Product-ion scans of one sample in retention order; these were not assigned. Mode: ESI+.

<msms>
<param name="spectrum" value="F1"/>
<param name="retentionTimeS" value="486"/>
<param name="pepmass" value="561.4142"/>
<mz>561.4142 559.3921 558.8548 558.4745 541.4440 533.3630 527.3958 475.3794 445.7997 405.3026 356.2798 329.1611 306.1820 305.1758 304.1970 301.1170 282.2380 277.1473 276.1344 275.1275 265.9695 249.1203 224.0440 184.8866 182.0719 160.0039 146.1101 107.0486</mz>
<intensity>68 100 15 15 14 23 14 15 12 13 13 14 14 13 13 12 15 12 13 12 12 24 14 13 12 14 16 12</intensity>
</msms>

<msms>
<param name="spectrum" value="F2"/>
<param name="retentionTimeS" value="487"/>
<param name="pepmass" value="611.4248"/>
<mz>611.4234 609.4242 609.1766 609.0872 608.7546 608.4550 601.0322 594.7307 564.7084 560.8637 549.3245 546.4294 524.3768 478.3712 443.2963 427.3641 411.3645 401.3648 365.1396 359.1769 293.1860 267.1786 47.9803</mz>
<intensity>100 8 2 4 9 2 1 1 1 1 1 1 1 1 1 1 2 1 1 3 1 1 1</intensity>
</msms>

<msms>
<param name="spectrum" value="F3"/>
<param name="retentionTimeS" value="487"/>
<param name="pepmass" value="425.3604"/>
<mz>425.3606 411.3669 393.3534 324.3050 287.2712 271.2360 201.1723 199.1495 197.1306 175.1149 173.0893 171.1210 161.1355 159.1164 157.0969 156.0916 155.0796 149.1350 147.1154 145.1008 142.0714 133.1041 129.0695 121.0627 119.0857 109.1002 107.0893 95.0864</mz>
<intensity>100 11 9 7 7 7 11 6 6 6 6 7 7 9 17 6 6 6 6 6 6 6 6 6 7 7 10 6</intensity>
</msms>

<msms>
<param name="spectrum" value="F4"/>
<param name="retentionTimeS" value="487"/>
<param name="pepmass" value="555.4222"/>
<mz>555.4227 553.3969 552.4075 552.3711 534.3966 417.3406 401.3073 375.2550 373.2571 357.6509 357.0683 355.2618 347.2653 302.1747 299.1786 297.1375 289.1786 285.2034 235.0824 194.1053 180.1584 173.8305 173.1364 147.1238 145.9635 135.0474 115.0715 96.9361</mz>
<intensity>100 6 4 6 5 5 5 5 5 6 4 4 5 5 5 4 4 5 7 5 6 5 4 4 5 6 5 5</intensity>
</msms>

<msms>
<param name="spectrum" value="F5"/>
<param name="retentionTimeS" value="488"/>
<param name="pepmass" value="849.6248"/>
<mz>849.6237 847.5823 846.5853 845.6738 845.5939 844.8061 815.0791 814.5715 780.5231 763.5966 716.4717 650.5131 621.4540 593.3930 552.4516 534.4426 507.3685 493.3083 447.3292 405.1969 381.2480 378.2003 366.9201 327.1437 291.8936 210.1278 131.8452 109.1014</mz>
<intensity>100 18 11 8 8 6 14 25 6 6 6 6 6 7 6 6 7 7 7 6 7 7 6 6 7 6 6 6</intensity>
</msms>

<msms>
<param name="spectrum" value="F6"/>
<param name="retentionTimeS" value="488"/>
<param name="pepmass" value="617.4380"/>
<mz>617.4398 615.9192 615.4823 615.4241 614.4283 614.1241 613.3753 600.1696 573.4192 479.4330 477.3580 411.3580 378.3241 362.2403 361.2000 360.2067 359.1875 353.0440 347.2320 333.1706 324.8782 289.1697 245.0709 233.1178 230.8061 228.7624 153.0900 139.0748</mz>
<intensity>100 8 12 37 8 10 8 8 11 7 8 7 7 7 35 8 7 8 7 28 9 7 8 19 7 7 10 7</intensity>
</msms>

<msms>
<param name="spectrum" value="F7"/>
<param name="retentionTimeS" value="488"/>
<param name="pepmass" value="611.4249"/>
<mz>611.4247 609.4264 609.3574 609.0844 608.7580 608.4529 607.4534 545.4396 359.1828 357.2116</mz>
<intensity>100 2 1 2 1 1 1 1 1 1</intensity>
</msms>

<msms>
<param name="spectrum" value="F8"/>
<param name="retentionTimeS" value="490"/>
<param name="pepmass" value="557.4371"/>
<mz>557.4377 555.4227 555.3501 545.3730 471.3154 401.2923 398.8537 397.3619 394.9911 373.2528 360.1777 358.2722 357.2590 339.2436 329.2284 317.1744 313.2326 306.1795 303.1678 301.1811 301.1377 285.2033 267.1935 260.7923 251.1276 244.9830 118.9667 111.0769</mz>
<intensity>100 5 3 3 3 4 3 3 3 3 3 3 18 3 14 4 4 4 3 3 3 7 3 3 4 3 3 3</intensity>
</msms>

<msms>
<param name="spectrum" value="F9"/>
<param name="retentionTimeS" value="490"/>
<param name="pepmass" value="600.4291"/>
<mz>600.4351 598.4929 597.4869 597.4449 584.6031 568.8823 568.3702 541.3959 535.3890 528.6644 506.4175 427.2993 387.2771 371.2382 366.1500 365.1338 346.1923 345.2035 317.1660 261.1170 226.9511 223.0087 214.1537 211.2250 185.1364 183.1152 173.1534 135.0008</mz>
<intensity>100 45 43 63 40 36 38 36 68 36 42 52 43 45 38 47 45 90 76 37 40 36 39 38 70 35 87 38</intensity>
</msms>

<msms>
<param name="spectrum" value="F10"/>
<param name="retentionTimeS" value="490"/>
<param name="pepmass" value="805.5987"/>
<mz>805.5947 803.5661 803.2224 802.5433 802.0938 801.7352 801.5452 786.5100 777.8619 739.5417 738.4805 736.5424 705.9852 703.5040 692.5239 691.4429 688.4794 619.4609 551.3334 545.3096 522.3190 519.2899 357.2589 271.0878 227.1255 213.0729 199.1517 199.0871</mz>
<intensity>100 14 3 12 5 5 5 4 4 3 5 4 3 4 4 4 4 4 4 4 4 4 4 4 4 3 3 3</intensity>
</msms>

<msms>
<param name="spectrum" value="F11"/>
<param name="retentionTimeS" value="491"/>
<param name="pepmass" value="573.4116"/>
<mz>573.4095 571.4453 335.1783 319.1858 318.1760 317.1719 316.1554 315.1541 291.1489 266.3352 203.1083 195.1117 151.1080 119.0730 115.8682</mz>
<intensity>16 2 3 6 29 100 2 5 3 2 2 2 2 2 2</intensity>
</msms>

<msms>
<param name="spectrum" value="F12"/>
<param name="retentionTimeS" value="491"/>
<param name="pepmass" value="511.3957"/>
<mz>511.3961 509.3932 505.7688 505.3306 497.3696 471.3849 446.2769 445.3071 444.2126 443.3412 409.9785 378.6943 358.2706 357.2524 329.2229 327.1499 268.9867 267.1602 259.1283 257.1187 253.0599 233.0828 231.0925 173.0155 158.9687 151.1105 149.0908 111.0790</mz>
<intensity>100 3 2 3 3 5 4 5 5 6 3 3 3 8 4 3 3 4 2 4 4 4 5 5 6 5 4 5</intensity>
</msms>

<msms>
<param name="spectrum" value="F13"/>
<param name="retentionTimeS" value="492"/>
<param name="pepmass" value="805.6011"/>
<mz>805.5925 803.5444 803.0567 802.8896 802.5922 802.5427 801.5700 703.4702 702.9450 690.4740 637.3963 615.4437 605.4602 605.3819 589.4209 547.3564 547.3201 543.4985 519.2895 498.2969 438.8100 382.1695 367.1347 281.1423 255.1647 252.1275 226.9452 187.1152</mz>
<intensity>100 46 13 12 24 23 13 14 12 17 13 12 12 12 12 13 18 12 12 14 12 13 12 12 12 14 12 12</intensity>
</msms>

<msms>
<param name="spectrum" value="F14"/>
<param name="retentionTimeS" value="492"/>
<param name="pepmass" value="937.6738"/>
<mz>937.6812 935.6475 934.6453 934.5546 933.6216 916.9427 902.1517 901.6439 871.2123 866.6519 558.4205 530.8517 459.2624 439.2308 425.8605 425.3600 409.2380 329.2466 323.1626 313.2766 307.1758 266.1146 256.9530 255.0565 233.0798 226.9519 203.0119 141.0087</mz>
<intensity>100 26 19 13 17 11 16 12 11 11 10 11 11 11 12 14 12 11 12 12 11 11 10 10 12 16 11 11</intensity>
</msms>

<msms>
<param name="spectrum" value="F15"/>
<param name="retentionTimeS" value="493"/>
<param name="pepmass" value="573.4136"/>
<mz>573.4136 571.4246 571.3928 319.1876 318.1767 317.1735 315.1523 313.1514 306.1874 273.1787 263.1172 193.0847 160.9639 130.0750</mz>
<intensity>17 3 4 10 20 100 3 2 2 2 2 2 2 2</intensity>
</msms>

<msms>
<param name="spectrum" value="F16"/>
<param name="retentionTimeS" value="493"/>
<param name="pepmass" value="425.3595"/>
<mz>425.3596 423.2280 393.3387 385.1666 384.6634 378.3480 378.3131 357.2681 350.2033 341.2780 340.1435 333.8320 323.1570 322.8461 297.2455 281.1470 256.1707 255.2612 243.1977 241.8877 238.1723 187.1080 169.0114 159.1124 149.0964 119.0844 97.0655 84.8896</mz>
<intensity>100 8 9 7 6 8 9 8 7 12 10 11 5 9 11 7 7 9 5 7 9 5 10 10 6 8 11 11</intensity>
</msms>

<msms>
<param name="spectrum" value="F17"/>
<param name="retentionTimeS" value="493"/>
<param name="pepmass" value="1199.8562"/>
<mz>1199.8632 1061.7456 981.3032 902.7996 736.2106 661.4160 619.5430 568.3112 537.3713 503.3011 499.2452 494.2415 453.2586 433.1486 430.9002 362.9321 357.0313 347.1881 318.1860 317.2042 284.1223 266.9632 265.9592 251.1257 226.9492 217.0808 129.9934 123.0423</mz>
<intensity>100 10 11 10 12 10 12 12 12 12 11 10 10 11 12 10 11 10 11 11 11 11 12 12 15 17 10 11</intensity>
</msms>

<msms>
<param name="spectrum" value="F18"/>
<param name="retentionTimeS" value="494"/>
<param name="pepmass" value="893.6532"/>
<mz>893.6515 892.1257 892.0699 891.7238 891.6261 890.5770 890.1550 889.6292 822.2208 788.8503 717.8132 607.4254 583.3406 533.3603 473.2937 445.3026 427.3032 419.2534 401.2855 374.3236 361.1454 357.2623 327.1580 292.1653 233.0756 226.9488 194.1607 54.0482</mz>
<intensity>100 5 5 5 18 4 6 9 5 4 4 5 5 9 4 4 7 4 8 4 6 6 4 4 5 6 4 5</intensity>
</msms>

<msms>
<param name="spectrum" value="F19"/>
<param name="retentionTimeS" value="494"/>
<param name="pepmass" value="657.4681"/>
<mz>657.4684 655.4601 655.1770 654.4330 653.9611 642.4181 587.4000 564.9964 492.3457 469.3678 417.2957 405.2163 403.2370 403.2109 402.2323 401.2296 401.1892 399.2250 377.2232 317.1433 313.2035 261.1452 235.0945 233.0769 211.0940 184.8849 145.1094 80.8690</mz>
<intensity>100 18 7 8 7 7 9 7 7 16 7 13 9 9 15 44 10 13 9 7 8 9 7 13 10 9 7 7</intensity>
</msms>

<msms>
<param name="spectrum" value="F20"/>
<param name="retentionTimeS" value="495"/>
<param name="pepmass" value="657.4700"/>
<mz>657.4700 655.4781 655.4403 654.4796 643.4258 587.4026 559.4026 505.3939 469.3614 417.2090 405.2352 403.2279 402.2464 401.2298 399.2101 375.1778 287.2471 268.1537 261.1537 213.1080 199.0369 195.1759 183.0979 163.0744 149.0959 139.0277 127.0981 107.0834</mz>
<intensity>100 12 19 14 12 10 10 10 13 9 14 16 11 38 25 9 9 9 9 14 9 11 9 12 9 9 9 15</intensity>
</msms>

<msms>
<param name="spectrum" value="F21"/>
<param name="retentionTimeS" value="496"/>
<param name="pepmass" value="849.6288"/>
<mz>849.6200 848.0618 847.5954 846.5717 846.2213 845.5843 824.2040 818.1482 815.5710 815.0599 814.5665 781.5615 655.4257 591.3931 591.3447 565.2841 533.3747 493.3095 489.3375 446.3226 445.3528 445.3084 427.3066 402.2914 401.2863 337.1040 313.9884 233.0771</mz>
<intensity>100 4 6 9 4 5 3 4 7 12 10 4 3 3 4 3 4 3 6 7 6 15 4 4 6 10 3 5</intensity>
</msms>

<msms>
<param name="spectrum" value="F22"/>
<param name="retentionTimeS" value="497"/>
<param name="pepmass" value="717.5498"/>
<mz>717.5500 715.5335 715.4910 714.4625 696.4700 647.4678 575.4506 562.4159 561.4107 550.3141 513.7856 478.3536 477.3547 461.2773 461.2430 460.2660 459.2766 451.3345 435.2294 433.2172 361.2295 349.1622 348.1968 342.7304 341.2117 307.1791 265.1388 209.9448</mz>
<intensity>100 4 7 3 2 2 2 5 5 2 2 2 3 2 2 2 2 2 2 6 2 2 2 2 2 3 3 2</intensity>
</msms>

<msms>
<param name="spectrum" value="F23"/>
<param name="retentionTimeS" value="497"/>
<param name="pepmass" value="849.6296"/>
<mz>849.6276 847.6096 846.5954 846.5329 845.5995 815.5739 815.0670 814.5704 578.4088 577.3961 534.3710 533.4329 533.3709 503.2924 489.3389 446.3232 445.3130 402.2888 401.2850 358.2650 357.2596 349.0173 337.1106 335.2106 313.2262 233.0727 166.0621 134.1318</mz>
<intensity>100 9 4 5 5 6 4 11 6 5 5 6 10 4 7 4 15 4 9 6 8 4 9 4 5 5 4 4</intensity>
</msms>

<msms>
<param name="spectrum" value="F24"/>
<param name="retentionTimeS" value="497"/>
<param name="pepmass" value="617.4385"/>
<mz>617.4402 615.4327 614.4497 585.8905 580.3875 577.3207 575.4540 544.3686 427.3618 409.3591 361.1996 336.1870 335.2688 335.1803 334.1713 333.1694 331.1556 321.1620 317.1725 315.1465 304.7596 291.1818 240.9579 226.8211 195.8078 179.0794 163.0369 119.0866</mz>
<intensity>100 28 10 9 10 11 9 9 9 16 21 11 9 32 9 60 10 8 9 9 8 8 25 12 9 10 9 10</intensity>
</msms>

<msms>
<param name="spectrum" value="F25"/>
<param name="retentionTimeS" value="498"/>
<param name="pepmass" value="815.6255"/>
<mz>815.6202 814.0674 814.0257 813.6142 813.2162 811.6196 811.5496 811.3834 801.5403 794.1845 792.8765 789.3630 789.0707 679.4576 675.4491 539.3958 533.3000 487.3783 487.2949 485.2817 391.1258 331.1890 298.9041 270.1799 252.0690 226.9516 209.1073 205.0839</mz>
<intensity>100 6 6 9 8 4 5 5 5 4 6 5 6 4 5 6 7 4 6 5 5 5 4 4 5 5 5 5</intensity>
</msms>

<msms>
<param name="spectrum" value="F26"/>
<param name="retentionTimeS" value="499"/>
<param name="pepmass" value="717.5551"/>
<mz>717.5478 716.0152 715.5355 715.4754 713.4993 709.8992 699.4634 682.9532 661.4650 651.4911 629.4874 561.4112 537.3985 535.3593 517.3911 481.2560 459.2307 434.2347 433.2200 431.2038 360.1739 347.1716 335.1844 291.1496 249.1289 225.1054 193.0877 177.0813</mz>
<intensity>100 10 27 47 9 9 8 9 9 10 11 15 9 8 12 9 11 9 15 11 8 8 8 9 8 8 9 8</intensity>
</msms>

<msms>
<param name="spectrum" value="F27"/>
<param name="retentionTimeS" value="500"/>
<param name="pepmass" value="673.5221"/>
<mz>673.5219 671.4578 670.4552 648.9821 641.4575 640.9460 640.4378 584.0374 554.0276 537.3973 525.8576 517.3848 501.2857 420.2460 419.2797 419.2366 418.2252 417.2235 415.2046 401.2293 399.2197 333.2176 318.1751 317.1645 249.1485 177.0940 129.9893 89.9970</mz>
<intensity>100 6 1 1 3 5 7 1 1 2 1 2 1 1 2 2 3 14 2 1 2 1 2 1 1 1 1 1</intensity>
</msms>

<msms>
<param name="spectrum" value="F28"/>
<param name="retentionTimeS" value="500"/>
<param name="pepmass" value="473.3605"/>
<mz>473.3591 471.3487 471.2518 470.3759 469.3888 468.0973 446.2404 429.3156 419.2600 414.2223 392.1950 387.3152 375.3940 337.1129 325.8070 321.7031 286.2037 267.0959 214.9060 184.8892 129.9931 93.0733</mz>
<intensity>100 18 9 8 8 5 10 9 8 8 7 6 5 9 12 14 8 9 6 8 13 10</intensity>
</msms>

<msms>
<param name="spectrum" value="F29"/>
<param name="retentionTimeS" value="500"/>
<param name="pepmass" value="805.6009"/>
<mz>805.5989 803.6871 803.5795 803.2273 802.8864 802.6064 802.5437 802.0808 734.4997 673.4399 566.4816 555.3577 549.3802 513.3368 490.3535 489.3416 471.3339 464.2717 446.3166 445.3090 402.2961 401.2899 358.2591 357.2610 265.9586 233.1078 158.9602 129.9863</mz>
<intensity>100 3 19 4 5 5 3 4 3 3 3 3 3 3 3 9 3 3 4 10 4 13 3 4 3 4 3 5</intensity>
</msms>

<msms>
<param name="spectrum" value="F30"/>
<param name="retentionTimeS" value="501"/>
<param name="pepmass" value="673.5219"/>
<mz>673.5191 671.5455 671.4722 641.9412 641.4435 640.9421 640.4421 573.4291 562.6583 538.3793 537.3940 505.3579 419.2298 418.2264 417.2240 415.2077 391.2491 375.2277 373.2350 362.2466 359.2178 317.1667 289.1430 265.9628 223.0946 184.8835 160.9507 129.9920</mz>
<intensity>100 2 4 3 11 12 17 3 2 2 5 2 5 7 8 4 3 2 3 2 3 4 3 3 3 3 2 3</intensity>
</msms>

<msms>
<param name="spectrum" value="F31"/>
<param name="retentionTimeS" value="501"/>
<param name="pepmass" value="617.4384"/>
<mz>617.4362 615.4249 614.4110 524.3621 503.4688 498.1421 411.1500 359.1847 336.1848 335.1827 334.1652 333.1646 333.0174 332.1520 331.1511 315.1544 287.1695 277.1756 242.9556 240.9558 227.2096 207.1470 204.2124 195.0994 169.9612 161.1273 157.1015 100.9790</mz>
<intensity>100 9 4 3 3 3 3 6 3 5 6 39 3 3 8 4 3 3 4 4 3 4 2 3 3 3 3 3</intensity>
</msms>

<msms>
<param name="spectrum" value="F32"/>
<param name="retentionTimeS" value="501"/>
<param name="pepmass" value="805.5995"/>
<mz>805.5965 804.0990 804.0403 803.5786 803.1042 803.0202 802.5730 802.0950 801.5744 780.2048 747.5168 739.4704 734.4716 577.0078 548.3311 534.3487 533.3599 489.3354 489.2919 449.2670 445.3131 401.2885 361.2204 319.1503 295.1499 269.2137 233.0755 226.9505</mz>
<intensity>100 9 6 27 10 7 20 17 12 7 7 8 6 7 7 9 14 9 7 7 7 12 8 7 7 6 10 9</intensity>
</msms>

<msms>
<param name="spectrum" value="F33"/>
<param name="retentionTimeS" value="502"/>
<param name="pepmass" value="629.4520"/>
<mz>627.4558 626.4370 625.9240 559.3832 559.2249 543.3864 519.4014 487.3223 429.2835 392.3676 375.2160 362.9269 359.1824 348.2250 347.2191 345.2030 341.4013 311.2146 293.1412 243.1782 232.2043 214.1506 185.1302 175.1303 173.1515 155.9944 117.0918 115.1099</mz>
<intensity>52 66 36 30 25 25 25 26 33 26 34 27 27 49 52 38 25 34 25 34 31 33 31 46 100 31 25 35</intensity>
</msms>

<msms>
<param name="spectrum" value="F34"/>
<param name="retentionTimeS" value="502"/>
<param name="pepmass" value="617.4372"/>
<mz>617.4376 615.4173 614.4373 600.7449 599.4271 577.3293 472.1116 471.3195 363.2150 361.2040 358.0574 335.1823 334.1694 333.1662 332.1599 331.1528 330.3456 296.9572 280.1040 273.1586 243.1788 240.9677 226.9825 213.0678 170.9296 150.1397 125.0976 107.0877</mz>
<intensity>100 22 6 5 5 5 4 5 6 6 5 6 6 42 8 13 5 5 5 4 4 6 5 5 5 5 6 6</intensity>
</msms>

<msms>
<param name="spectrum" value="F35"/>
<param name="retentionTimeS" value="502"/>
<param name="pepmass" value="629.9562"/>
<mz>628.4278 627.5897 627.4759 627.4560 627.4322 626.9257 601.4161 598.8942 561.4047 429.2851 419.3214 411.3671 387.2686 373.1937 371.2405 369.2617 345.2063 317.1896 287.1567 265.1400 261.1452 256.1035 226.9514 214.1554 175.1665 174.1605 173.1528 97.0007</mz>
<intensity>100 40 47 43 83 33 42 36 68 68 33 47 55 58 71 34 52 51 43 34 43 35 56 45 37 42 96 39</intensity>
</msms>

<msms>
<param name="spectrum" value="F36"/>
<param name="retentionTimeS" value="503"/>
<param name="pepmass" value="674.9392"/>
<mz>672.4832 672.4448 671.4642 642.4404 641.9342 641.6139 641.4443 641.1988 640.9484 640.4437 638.4327 606.4834 605.5259 551.3493 537.3992 537.3932 419.2352 417.2260 391.2385 379.2570 365.1330 347.2115 345.2488 333.2106 265.9609 226.9566 221.1129 197.9713</mz>
<intensity>8 13 6 6 7 5 32 4 85 100 5 5 4 5 9 6 7 10 4 7 6 5 5 5 12 7 4 4</intensity>
</msms>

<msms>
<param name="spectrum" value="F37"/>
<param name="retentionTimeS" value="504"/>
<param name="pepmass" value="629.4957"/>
<mz>629.4944 627.9124 627.4700 626.5001 622.5450 609.0687 588.6264 559.3861 533.3858 501.3515 492.4077 491.3889 488.3126 487.3266 469.3675 451.3632 419.3213 418.7840 375.2142 373.1920 372.9017 369.2453 367.0534 345.1988 223.0539 197.9782 173.1514 141.0918</mz>
<intensity>100 1 2 2 1 1 1 2 1 1 1 1 1 2 2 1 1 1 2 2 1 1 1 2 1 1 1 1</intensity>
</msms>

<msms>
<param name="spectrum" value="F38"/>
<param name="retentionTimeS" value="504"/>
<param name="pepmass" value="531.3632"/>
<mz>531.3659 529.4096 527.0076 517.4058 515.3724 489.3941 489.2754 461.3597 419.3009 395.2096 391.3372 378.3048 376.2897 368.3842 320.2817 312.3069 294.3107 291.1501 275.1582 269.8590 262.1532 247.1346 226.9584 223.0866 177.0835 165.0946 158.9663 115.9563</mz>
<intensity>100 8 5 5 5 5 6 6 6 5 6 7 8 5 5 5 5 5 11 5 6 7 7 5 6 7 6 7</intensity>
</msms>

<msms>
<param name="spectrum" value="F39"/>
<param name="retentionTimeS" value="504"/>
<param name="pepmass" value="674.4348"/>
<mz>672.4741 671.4867 671.4551 670.4618 659.4599 646.5834 642.9277 641.9480 641.4498 640.9470 640.4446 613.4738 605.4450 537.3899 518.3742 419.2353 418.2293 417.2245 415.2060 412.3492 405.2144 401.9256 387.2137 317.1738 267.1577 265.9604 143.1091 127.0737</mz>
<intensity>13 22 12 5 5 5 8 10 33 42 100 7 6 10 6 6 13 23 5 6 6 5 7 10 6 9 6 5</intensity>
</msms>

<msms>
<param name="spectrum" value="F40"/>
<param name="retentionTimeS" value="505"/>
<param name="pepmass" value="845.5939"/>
<mz>845.5889 843.5855 843.0898 842.5792 841.5822 837.0037 830.7216 815.5703 774.5256 715.5188 694.5627 645.4589 619.3783 589.3412 587.3636 586.9579 563.3199 485.2753 452.2801 435.2733 401.2172 386.2788 327.1184 282.8561 281.9405 265.9671 249.1438 129.9840</mz>
<intensity>100 72 31 31 15 16 16 24 14 15 17 14 15 21 30 18 18 14 15 18 15 16 16 15 15 19 14 15</intensity>
</msms>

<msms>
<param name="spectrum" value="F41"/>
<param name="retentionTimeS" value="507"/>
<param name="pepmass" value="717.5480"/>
<mz>717.5458 715.5255 714.5110 713.5315 713.4637 602.3927 561.4141 489.3309 461.3175 461.2857 459.2403 446.3167 445.3196 434.2182 433.2233 415.2114 402.2862 401.2886 383.2798 361.2067 357.2628 355.2292 313.2277 267.2010 249.1343 243.0576 159.9761 158.9641</mz>
<intensity>100 20 3 4 4 3 3 4 3 3 3 5 10 3 3 3 5 19 4 4 18 3 5 3 3 3 3 4</intensity>
</msms>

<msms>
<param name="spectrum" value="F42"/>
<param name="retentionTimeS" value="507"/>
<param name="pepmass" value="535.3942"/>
<mz>535.3963 533.8356 533.6105 533.3596 517.4009 493.3742 488.3649 477.3059 415.2103 399.2002 395.1303 369.2661 369.1935 307.2006 293.1756 290.9666 289.1345 282.2711 279.1693 277.1774 266.1833 265.9563 261.1559 238.1349 207.0757 197.1116 129.9863 121.0692</mz>
<intensity>100 7 7 11 8 7 8 6 10 6 7 7 7 9 6 7 6 13 10 11 6 6 7 8 6 6 11 7</intensity>
</msms>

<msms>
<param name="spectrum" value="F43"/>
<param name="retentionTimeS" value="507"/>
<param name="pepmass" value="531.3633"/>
<mz>531.3645 529.3734 528.3638 475.3139 445.2866 417.2875 406.2997 399.2440 363.1813 361.3305 358.7836 357.1657 319.1934 293.1927 277.1772 275.2097 271.2686 252.1029 249.1469 247.1358 233.1198 179.1987 158.9616 155.9747 150.0688 149.1154 127.0332 119.0841</mz>
<intensity>100 10 9 11 9 10 9 9 10 15 10 16 9 9 20 12 11 9 9 8 19 10 9 10 12 9 9 11</intensity>
</msms>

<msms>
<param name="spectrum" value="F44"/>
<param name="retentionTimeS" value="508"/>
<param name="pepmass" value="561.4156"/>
<mz>561.4092 559.8796 559.5013 559.3979 558.3749 556.1920 544.4553 543.4396 512.2303 423.3416 391.1874 359.2169 323.2671 307.1867 303.1917 293.1484 282.2858 279.1627 276.1298 275.1234 264.2662 256.2433 253.1364 251.1535 249.1047 199.1381 148.1240 119.0472</mz>
<intensity>100 6 9 25 6 7 7 8 8 8 7 8 11 7 7 10 11 8 7 30 8 7 8 8 8 7 7 7</intensity>
</msms>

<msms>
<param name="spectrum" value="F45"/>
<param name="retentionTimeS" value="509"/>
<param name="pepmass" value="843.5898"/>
<mz>843.5902 842.0624 841.8699 841.7842 841.6312 841.5698 840.5714 840.5324 839.4966 827.1948 821.5564 817.6940 777.5487 754.4059 713.4937 679.4684 617.4448 585.3403 561.4098 449.2825 333.1667 304.9741 266.0017 265.9647 226.9503 221.9770 156.8999 115.0799</mz>
<intensity>100 7 9 8 17 27 13 7 7 7 7 7 8 9 8 7 12 8 8 8 8 12 7 16 11 9 8 8</intensity>
</msms>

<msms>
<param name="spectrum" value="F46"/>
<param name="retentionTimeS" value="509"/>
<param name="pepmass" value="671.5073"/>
<mz>671.5049 669.9632 669.7839 669.4655 640.9454 640.4511 561.3963 515.3410 417.2628 417.2244 415.3040 415.2121 415.0042 401.2875 389.1806 377.1880 361.2371 358.2775 357.2575 347.2396 331.1508 327.2267 317.1771 291.1650 267.1936 259.1708 226.9518 129.9945</mz>
<intensity>87 100 11 91 14 23 10 17 26 91 12 13 11 12 15 10 18 12 21 12 13 11 13 13 13 10 18 19</intensity>
</msms>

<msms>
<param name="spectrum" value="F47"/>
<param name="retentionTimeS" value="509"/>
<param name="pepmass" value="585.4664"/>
<mz>585.4697 583.4525 583.3557 582.9139 582.4346 569.4156 519.4041 318.1789 317.1716 316.1599 311.2958 303.1588 301.1367 286.9546 285.2359 277.1612 275.1902 266.9889 249.1095 246.0838 236.1478 236.1264 235.1322 233.1174 210.1606 195.1041 177.0968 130.0000</mz>
<intensity>100 9 6 6 6 6 8 10 42 7 7 8 10 7 6 6 7 6 6 6 8 5 6 5 6 7 5 6</intensity>
</msms>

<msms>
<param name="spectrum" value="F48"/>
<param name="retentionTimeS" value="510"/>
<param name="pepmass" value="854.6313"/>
<mz>854.6283 852.6193 852.5623 852.3718 851.7183 837.8792 821.8739 793.5889 787.5977 719.5145 603.3504 602.3367 601.3543 599.3261 597.4128 596.4198 558.4789 545.4113 531.3535 530.4125 501.2749 390.3152 366.2083 361.2554 226.9474 158.9648 151.1159 150.0349</mz>
<intensity>100 22 23 25 19 22 20 22 22 25 24 26 25 19 21 19 20 22 24 21 23 19 18 18 30 20 19 20</intensity>
</msms>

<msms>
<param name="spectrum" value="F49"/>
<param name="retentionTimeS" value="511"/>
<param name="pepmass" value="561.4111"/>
<mz>561.4099 559.5289 559.3925 500.3862 476.9146 459.3356 455.0667 428.2939 424.3564 389.3015 355.2477 351.2747 320.1068 319.2322 315.8164 313.2419 278.1068 275.2721 274.1515 250.1244 246.0365 226.9491 219.0957 213.1051 206.1180 175.1120 151.1156 148.0415</mz>
<intensity>100 3 4 3 3 3 3 4 3 3 3 3 3 3 3 3 3 3 3 3 3 3 6 3 3 3 3 3</intensity>
</msms>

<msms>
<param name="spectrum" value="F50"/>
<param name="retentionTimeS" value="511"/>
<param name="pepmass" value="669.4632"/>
<mz>669.4640 667.5284 667.4822 666.9594 666.4832 666.0388 661.8560 647.4321 647.0527 633.4406 631.8418 629.1006 627.4628 623.0751 417.3196 417.2309 367.3425 362.9243 359.7067 357.2625 335.1948 333.2100 277.1692 265.9588 255.1350 226.9524 217.1944 177.0885</mz>
<intensity>100 2 5 2 7 2 2 2 2 2 2 2 2 2 2 4 2 2 2 3 2 2 2 4 2 3 2 2</intensity>
</msms>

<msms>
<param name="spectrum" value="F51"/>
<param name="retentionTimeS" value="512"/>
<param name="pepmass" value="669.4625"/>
<mz>669.4633 667.9526 667.7739 667.5646 667.4630 666.7865 666.4753 666.1848 663.3065 651.4293 613.4718 531.4119 531.3748 463.2726 429.2690 417.2198 416.1973 415.2394 406.2264 401.2204 385.2146 385.1860 368.1540 361.1935 327.1570 299.6866 226.9516 141.9974</mz>
<intensity>100 2 2 1 4 1 3 1 1 1 1 1 1 1 1 2 1 1 1 1 1 1 1 1 1 1 2 1</intensity>
</msms>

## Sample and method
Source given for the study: Homo sapiens
Acquired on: maXis
Study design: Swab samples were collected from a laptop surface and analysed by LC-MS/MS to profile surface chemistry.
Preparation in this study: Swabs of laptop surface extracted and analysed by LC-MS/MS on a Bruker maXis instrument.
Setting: laptop surface
Material: laptop surface swab
Title: laptop v3
Tags: Laptop
Repository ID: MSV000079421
